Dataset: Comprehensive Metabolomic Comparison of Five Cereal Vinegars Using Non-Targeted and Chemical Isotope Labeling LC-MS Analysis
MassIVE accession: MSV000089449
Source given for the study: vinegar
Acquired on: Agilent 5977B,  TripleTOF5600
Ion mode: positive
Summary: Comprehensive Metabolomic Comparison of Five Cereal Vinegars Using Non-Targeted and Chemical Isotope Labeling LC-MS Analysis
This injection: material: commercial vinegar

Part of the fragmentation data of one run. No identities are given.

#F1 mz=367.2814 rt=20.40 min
m=367.2810 i=100
m=309.1090 i=4
m=149.0264 i=3
m=67.0569 i=1
m=228.0450 i=1
m=219.1381 i=1
m=123.1188 i=1
m=107.0884 i=1
m=73.9411 i=1

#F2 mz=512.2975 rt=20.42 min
m=340.2830 i=100
m=322.2767 i=70
m=304.2611 i=20
m=512.2911 i=14
m=210.1464 i=5
m=369.2005 i=5

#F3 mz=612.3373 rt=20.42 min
m=388.2238 i=100
m=291.1683 i=35
m=355.0710 i=11
m=357.0636 i=10
m=194.1200 i=10
m=356.0834 i=9
m=70.0672 i=8
m=612.3295 i=8
m=322.1688 i=6
m=566.2752 i=5
m=386.9663 i=4

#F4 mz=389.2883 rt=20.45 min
m=267.9978 i=100
m=356.0667 i=81
m=266.9977 i=45
m=250.9660 i=44
m=281.0479 i=28
m=129.0531 i=27
m=251.9662 i=21
m=353.2283 i=18
m=73.0513 i=14
m=139.1042 i=13
m=159.1152 i=12
m=270.8708 i=12
m=237.0752 i=11
m=207.0366 i=10
m=95.0850 i=9
m=101.0625 i=7
m=207.0275 i=7
m=79.0556 i=6
m=57.0717 i=5
m=389.2837 i=5
m=73.0432 i=4

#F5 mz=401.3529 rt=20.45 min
m=383.3344 i=100
m=366.3046 i=85
m=365.3221 i=31
m=239.1712 i=17
m=348.2834 i=17
m=72.0837 i=16
m=267.2366 i=15
m=384.3051 i=15
m=337.2005 i=11
m=319.1806 i=11
m=301.1721 i=10
m=93.0681 i=9
m=366.2728 i=9
m=365.2984 i=9
m=348.3063 i=8
m=347.1792 i=8
m=265.1435 i=7
m=95.0864 i=7
m=109.1088 i=7
m=55.0572 i=7
m=213.0722 i=7
m=119.0913 i=7
m=84.9648 i=5
m=272.0927 i=5
m=67.0535 i=5
m=257.0926 i=5
m=383.3017 i=4

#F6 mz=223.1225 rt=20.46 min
m=191.0009 i=100
m=207.0316 i=86
m=164.9865 i=14
m=160.9523 i=13
m=162.9681 i=12
m=73.0502 i=11
m=175.9740 i=11
m=118.9975 i=9
m=133.0144 i=8
m=115.0052 i=7
m=189.0198 i=6
m=75.0292 i=6
m=132.9200 i=6

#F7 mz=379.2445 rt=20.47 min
m=379.2415 i=100
m=361.2746 i=22
m=245.1730 i=5
m=234.1159 i=4
m=107.0834 i=3
m=361.2914 i=3
m=82.0733 i=3
m=130.0779 i=3
m=122.1001 i=3
m=106.0672 i=2
m=70.0670 i=1

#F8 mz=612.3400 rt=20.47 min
m=388.2229 i=100
m=291.1711 i=38
m=612.3423 i=19
m=355.0718 i=13
m=322.1830 i=9
m=70.0678 i=9
m=194.1124 i=7
m=357.0671 i=7
m=268.9901 i=5
m=467.0748 i=5
m=195.1138 i=5
m=357.0462 i=4
m=356.0530 i=4

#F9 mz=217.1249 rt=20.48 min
m=199.1191 i=100
m=155.0682 i=25
m=154.0611 i=25
m=128.0555 i=23
m=83.0513 i=18
m=74.9341 i=18
m=127.0887 i=17
m=69.0706 i=13
m=55.0606 i=9
m=84.0851 i=9
m=71.0735 i=9
m=111.1203 i=8
m=55.0195 i=8
m=102.9525 i=5
m=69.0319 i=4

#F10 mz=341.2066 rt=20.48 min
m=165.0761 i=100
m=167.0898 i=59
m=229.0472 i=42
m=152.0685 i=37
m=323.2654 i=33
m=229.0255 i=28
m=182.1209 i=25
m=70.0698 i=23
m=228.0941 i=21
m=228.0821 i=21
m=227.0829 i=21
m=126.0512 i=21
m=182.0713 i=19
m=152.0552 i=17
m=70.0616 i=11
m=247.0544 i=11
m=111.0806 i=10
m=85.0636 i=8
m=150.0508 i=6
m=117.0693 i=5
m=109.1046 i=5

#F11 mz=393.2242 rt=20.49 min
m=393.2209 i=100
m=335.1774 i=53
m=150.0262 i=34
m=375.2699 i=29
m=357.2419 i=24
m=243.1774 i=16
m=375.2178 i=15
m=185.1217 i=10
m=175.0774 i=10
m=70.0664 i=6
m=149.0249 i=6
m=93.0729 i=5
m=91.0540 i=5
m=281.1820 i=4

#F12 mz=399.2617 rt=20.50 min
m=399.2674 i=100
m=171.0938 i=9
m=382.2829 i=6
m=381.3032 i=6
m=227.0422 i=3
m=175.0249 i=3
m=72.0834 i=3
m=317.2028 i=1
m=83.0522 i=1

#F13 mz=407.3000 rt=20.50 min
m=353.2666 i=100
m=279.2253 i=71
m=371.2819 i=47
m=187.1596 i=42
m=81.0676 i=21
m=279.2522 i=20
m=119.0887 i=20
m=79.0535 i=16
m=173.1298 i=16
m=269.1775 i=15
m=147.1214 i=15
m=243.2091 i=14
m=107.0847 i=13
m=95.0918 i=12
m=289.0536 i=10
m=261.2248 i=10
m=149.1310 i=9
m=85.1041 i=8
m=67.0536 i=7
m=95.0821 i=6

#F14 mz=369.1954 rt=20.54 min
m=369.1941 i=100
m=333.1719 i=47
m=251.0951 i=42
m=211.0650 i=22
m=223.0966 i=15
m=195.0635 i=12
m=267.1427 i=5
m=197.0043 i=5
m=181.0472 i=5
m=110.9741 i=5
m=181.0594 i=4
m=291.1629 i=4
m=56.9675 i=4
m=191.0732 i=4
m=207.0651 i=4
m=161.0262 i=3
m=351.1985 i=3
m=240.0745 i=3
m=221.0913 i=3
m=351.1791 i=2
m=194.0684 i=2
m=173.0264 i=2
m=135.0128 i=2
m=239.0033 i=2
m=237.0776 i=2
m=233.0892 i=2
m=205.0208 i=2

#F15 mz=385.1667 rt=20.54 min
m=267.0667 i=100
m=349.1405 i=37
m=227.0373 i=24
m=211.0401 i=20
m=350.3003 i=20
m=367.3275 i=16
m=367.1670 i=14
m=349.3208 i=13
m=249.0554 i=12
m=239.0701 i=12
m=209.0248 i=11
m=189.0422 i=11
m=265.0566 i=11
m=180.9837 i=11
m=223.0357 i=9
m=247.0365 i=9
m=138.9865 i=7
m=367.1516 i=7
m=283.1095 i=7
m=250.2156 i=7
m=237.0459 i=6
m=221.0439 i=6
m=367.1368 i=6
m=203.0515 i=6
m=201.0333 i=6
m=249.0663 i=5
m=237.0571 i=5
m=72.9386 i=5
m=72.0828 i=5
m=205.0380 i=5
m=225.0184 i=5
m=281.0882 i=5
m=112.9698 i=4
m=81.0720 i=4
m=238.0243 i=4
m=235.0443 i=4

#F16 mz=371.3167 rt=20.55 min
m=266.9991 i=100
m=250.9684 i=41
m=73.0486 i=29
m=355.0711 i=28
m=281.0528 i=15
m=248.9881 i=13
m=222.9348 i=10
m=268.9808 i=7
m=265.0149 i=5
m=207.0332 i=5
m=339.0415 i=4
m=265.0250 i=4
m=129.0523 i=4
m=178.9646 i=4
m=101.0619 i=4
m=111.0464 i=4

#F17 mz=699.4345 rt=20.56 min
m=699.4301 i=100
m=369.1953 i=93
m=333.1730 i=12
m=351.1862 i=8
m=251.0966 i=8
m=211.0589 i=7
m=681.4194 i=4

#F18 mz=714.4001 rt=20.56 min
m=385.1713 i=100
m=714.3966 i=96
m=267.0623 i=66
m=349.1538 i=54
m=383.1620 i=28
m=366.1425 i=27
m=596.3005 i=26
m=557.2682 i=25
m=348.1485 i=23
m=211.0416 i=20
m=332.1436 i=19
m=227.0262 i=19
m=227.0411 i=19
m=438.1640 i=17
m=524.2792 i=16
m=613.2958 i=13
m=578.3013 i=13
m=384.1710 i=10
m=367.1342 i=10
m=350.1537 i=10
m=367.1470 i=8
m=557.2899 i=8
m=266.0603 i=7
m=398.1470 i=7
m=366.1628 i=7
m=349.1272 i=7
m=348.1298 i=7
m=478.1983 i=6
m=266.0389 i=6
m=222.0273 i=5

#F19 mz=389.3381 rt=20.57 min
m=356.0743 i=100
m=389.3417 i=74
m=268.0018 i=48
m=73.0509 i=46
m=281.0452 i=40
m=267.0034 i=34
m=282.0428 i=28
m=251.9703 i=22
m=371.3324 i=16
m=354.3122 i=16
m=335.2091 i=15
m=72.0814 i=14
m=282.0582 i=14
m=268.9809 i=14
m=230.1212 i=13
m=207.9899 i=12
m=187.0198 i=11
m=336.2861 i=10
m=74.0450 i=10
m=267.9864 i=9
m=250.9655 i=9
m=249.9961 i=9
m=207.0233 i=8
m=103.0520 i=6
m=354.2751 i=5
m=250.9543 i=4
m=244.1301 i=4
m=223.0580 i=4

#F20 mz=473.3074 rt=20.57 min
m=473.3051 i=100
m=455.2513 i=13
m=369.1993 i=8
m=353.2466 i=8
m=347.1290 i=4

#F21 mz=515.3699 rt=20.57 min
m=365.3113 i=100
m=291.1744 i=66
m=369.1990 i=52
m=211.0565 i=40
m=348.2855 i=25
m=70.0678 i=20
m=348.3013 i=16
m=405.0849 i=16
m=365.3345 i=15
m=227.0445 i=9
m=194.1108 i=8
m=369.0285 i=7
m=83.0864 i=7
m=451.0905 i=4

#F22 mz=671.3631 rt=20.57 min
m=671.3619 i=100
m=347.0915 i=41
m=347.2460 i=17
m=355.1217 i=7
m=285.1037 i=3
m=491.3101 i=2

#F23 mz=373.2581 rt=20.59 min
m=268.9973 i=100
m=357.0727 i=51
m=252.9691 i=49
m=267.9967 i=45
m=267.0144 i=33
m=73.0485 i=23
m=250.9691 i=16
m=250.9821 i=14
m=283.0471 i=13
m=337.2375 i=12
m=301.2246 i=8
m=149.0610 i=5
m=135.0096 i=5
m=75.0478 i=5
m=191.1532 i=4
m=99.0854 i=4
m=165.0937 i=4
m=357.0976 i=4
m=157.0979 i=4

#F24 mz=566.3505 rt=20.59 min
m=295.2239 i=100
m=566.3547 i=54
m=295.2408 i=25
m=277.2103 i=24
m=369.1938 i=18
m=185.1178 i=10
m=277.2231 i=8
m=321.1942 i=4

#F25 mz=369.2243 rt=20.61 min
m=333.1698 i=100
m=251.1061 i=72
m=211.0713 i=71
m=229.0871 i=64
m=333.1887 i=33
m=181.0618 i=25
m=215.0118 i=18
m=211.0563 i=13
m=235.0691 i=9
m=163.0635 i=8
m=158.1152 i=8

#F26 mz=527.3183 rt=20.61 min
m=527.3191 i=100
m=465.3210 i=12
m=437.2867 i=3
m=144.1035 i=2
m=277.2154 i=1

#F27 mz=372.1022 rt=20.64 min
m=268.0019 i=100
m=266.9998 i=60
m=356.0712 i=59
m=251.9674 i=48
m=73.0490 i=41
m=282.0527 i=37
m=250.9731 i=31
m=74.0472 i=26
m=251.9807 i=19
m=249.9843 i=17
m=223.9357 i=17
m=265.0238 i=15
m=266.0156 i=12
m=248.9841 i=12
m=355.1225 i=9
m=268.9890 i=8
m=355.0738 i=8
m=147.0639 i=7
m=208.0309 i=7
m=251.9566 i=6
m=249.9976 i=6
m=191.0000 i=6
m=133.0213 i=5

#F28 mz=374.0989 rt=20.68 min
m=303.2350 i=100
m=267.9932 i=55
m=321.2298 i=40
m=251.9925 i=38
m=269.9941 i=37
m=252.9585 i=30
m=277.2143 i=27
m=268.9889 i=26
m=137.1291 i=22
m=135.1187 i=22
m=181.1274 i=17
m=73.0489 i=16
m=91.0566 i=12
m=133.0970 i=11
m=293.1856 i=11
m=98.9870 i=6
m=338.2803 i=6
m=79.0573 i=6
m=251.9645 i=5

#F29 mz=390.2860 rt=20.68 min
m=355.2420 i=100
m=269.0037 i=78
m=252.9657 i=68
m=160.1323 i=54
m=267.9968 i=35
m=357.0755 i=33
m=158.1250 i=31
m=69.0728 i=21
m=300.1458 i=18
m=135.0827 i=16
m=86.0962 i=16
m=93.0728 i=14
m=109.0661 i=11
m=73.0485 i=8
m=81.0727 i=6
m=250.9709 i=6
m=149.0256 i=4

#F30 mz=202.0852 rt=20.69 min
m=184.1273 i=100
m=84.0832 i=20
m=184.0898 i=20
m=156.1338 i=18
m=148.0768 i=12
m=56.9442 i=7
m=202.0871 i=7

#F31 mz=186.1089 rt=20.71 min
m=56.9665 i=100
m=71.9549 i=34
m=84.9589 i=34
m=67.0560 i=28
m=69.0729 i=18
m=140.1056 i=17
m=72.9373 i=16
m=108.9947 i=15
m=96.0113 i=11
m=81.0736 i=8
m=123.0116 i=8
m=110.9761 i=8
m=105.0008 i=7
m=55.9586 i=4

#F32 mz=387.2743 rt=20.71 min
m=351.1608 i=100
m=369.1757 i=31
m=349.1477 i=30
m=225.0589 i=15
m=333.1533 i=13
m=223.0450 i=13
m=253.0495 i=13
m=331.1321 i=11
m=267.0702 i=9
m=198.0252 i=9
m=81.0726 i=8
m=367.1580 i=7
m=249.0538 i=7
m=287.0941 i=6
m=145.1001 i=6
m=67.0570 i=6
m=179.0498 i=5
m=161.0085 i=5
m=55.0608 i=5
m=265.0580 i=5
m=93.0728 i=5
m=237.0531 i=5
m=146.9884 i=5
m=167.0185 i=5
m=199.0293 i=4

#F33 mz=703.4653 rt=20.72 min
m=371.2097 i=100
m=703.4633 i=59
m=335.1887 i=11

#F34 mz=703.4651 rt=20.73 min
m=371.2107 i=100
m=703.4716 i=71
m=335.1854 i=12
m=353.2012 i=5

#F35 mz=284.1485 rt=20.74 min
m=167.0611 i=100
m=140.0475 i=49
m=238.0998 i=21
m=195.0529 i=21
m=164.0704 i=14
m=170.0785 i=12
m=238.1469 i=12
m=121.0640 i=9
m=149.0596 i=7
m=196.0902 i=6
m=141.0414 i=5
m=166.0525 i=5
m=113.0391 i=4
m=77.0387 i=4
m=213.0711 i=4

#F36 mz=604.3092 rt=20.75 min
m=388.1782 i=100
m=586.3716 i=45
m=387.1787 i=45
m=386.1807 i=31
m=465.9897 i=18
m=401.1745 i=17
m=388.1924 i=16
m=341.1794 i=15
m=569.1648 i=15
m=569.1884 i=15
m=544.3318 i=15
m=424.3286 i=13
m=586.2482 i=10
m=178.0834 i=8
m=352.1704 i=8
m=391.1623 i=4

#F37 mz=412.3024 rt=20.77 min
m=371.2115 i=100
m=394.2216 i=32
m=237.0763 i=25
m=335.1906 i=18
m=116.0722 i=15
m=394.2460 i=14
m=334.1418 i=13
m=311.1635 i=13
m=242.0631 i=11
m=240.9095 i=11
m=412.2990 i=11
m=209.0855 i=10
m=196.1148 i=10
m=195.1239 i=10
m=102.0924 i=9
m=335.1779 i=8
m=175.1093 i=7
m=352.0967 i=7
m=87.0471 i=7
m=371.1841 i=5
m=86.0980 i=5
m=85.0644 i=5
m=180.0164 i=5
m=179.1068 i=5
m=317.1761 i=5
m=167.0115 i=5
m=72.0812 i=5
m=70.0676 i=5
m=156.8890 i=5
m=137.1069 i=4

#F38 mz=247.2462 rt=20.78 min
m=91.0540 i=100
m=140.9872 i=99
m=84.9632 i=97
m=201.0056 i=89
m=98.9787 i=83
m=56.9668 i=63
m=112.9896 i=45
m=55.9430 i=16

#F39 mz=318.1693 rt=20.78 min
m=272.1647 i=100
m=216.1005 i=67
m=159.0811 i=25
m=230.1202 i=18
m=187.0779 i=18
m=202.1223 i=16
m=144.0556 i=12
m=107.0484 i=10
m=141.0671 i=8
m=136.0788 i=7
m=188.1101 i=6
m=244.1754 i=6
m=115.0511 i=5
m=188.0786 i=4
m=188.0910 i=4
m=187.1033 i=4
m=145.0709 i=4
m=170.0913 i=4

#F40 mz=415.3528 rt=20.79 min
m=397.3359 i=100
m=379.3145 i=47
m=369.1938 i=46
m=231.2080 i=37
m=397.2900 i=32
m=211.0710 i=23
m=369.1765 i=23
m=81.0719 i=16
m=379.3420 i=16
m=86.0982 i=15
m=67.0558 i=7
